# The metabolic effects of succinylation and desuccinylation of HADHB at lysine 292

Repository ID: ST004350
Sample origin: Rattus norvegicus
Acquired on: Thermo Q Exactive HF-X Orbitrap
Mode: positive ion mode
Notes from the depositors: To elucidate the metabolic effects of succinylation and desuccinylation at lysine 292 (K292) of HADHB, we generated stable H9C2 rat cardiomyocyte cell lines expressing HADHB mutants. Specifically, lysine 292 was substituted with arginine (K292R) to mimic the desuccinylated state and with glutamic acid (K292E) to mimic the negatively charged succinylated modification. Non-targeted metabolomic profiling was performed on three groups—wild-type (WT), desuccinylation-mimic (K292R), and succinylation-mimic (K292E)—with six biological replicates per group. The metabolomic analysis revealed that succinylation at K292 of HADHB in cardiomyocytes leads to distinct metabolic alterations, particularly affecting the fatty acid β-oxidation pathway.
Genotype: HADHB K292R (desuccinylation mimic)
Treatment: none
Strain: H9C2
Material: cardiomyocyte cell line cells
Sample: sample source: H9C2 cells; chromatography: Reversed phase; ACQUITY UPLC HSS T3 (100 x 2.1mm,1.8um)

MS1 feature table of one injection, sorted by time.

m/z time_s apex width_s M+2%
114.0665 439 2.3e6 3 -
137.0461 439 2.0e6 3 -
369.3532 439 1.7e6 4 -
110.0714 439 1.4e6 3 -
136.0868 439 1.3e6 3 -
138.1027 439 1.0e6 4 -
768.5904 439 9.9e5 5 -
137.0823 439 9.7e5 5 -
115.0869 439 9.5e5 3 -
197.0006 439 8.6e5 3 -
126.1023 439 8.5e5 3 -
116.0705 439 8.4e5 5 -
151.0979 439 7.8e5 5 -
89.0714 439 7.0e5 3 -
794.5999 439 6.8e5 8 -
268.1046 439 6.7e5 3 -
109.0765 439 6.2e5 5 -
731.5364 439 5.2e5 11 -
702.5615 439 4.6e5 7 -
820.6019 439 4.4e6 5 11
864.6274 439 2.0e6 5 15
825.5551 439 7.5e5 4 -
952.6803 439 4.0e5 4 -
737.4986 440 2.1e6 5 -
753.4802 440 2.1e6 5 -
104.1156 440 1.3e6 23 -
797.5051 440 1.1e6 5 -
841.5223 440 5.8e5 5 -
754.4690 440 5.8e5 3 -
678.5092 440 4.2e5 9 -
693.4747 441 4.1e6 4 -
76.5006 441 6.8e5 4 -
649.4520 442 5.7e6 5 8
665.4205 442 4.7e6 5 17
709.4490 442 3.2e6 5 17
124.0868 442 2.9e6 3 -
672.5257 442 7.8e5 4 -
428.3739 442 7.2e5 12 -
104.0990 442 9.3e5 11 -
605.4251 443 6.2e6 6 9
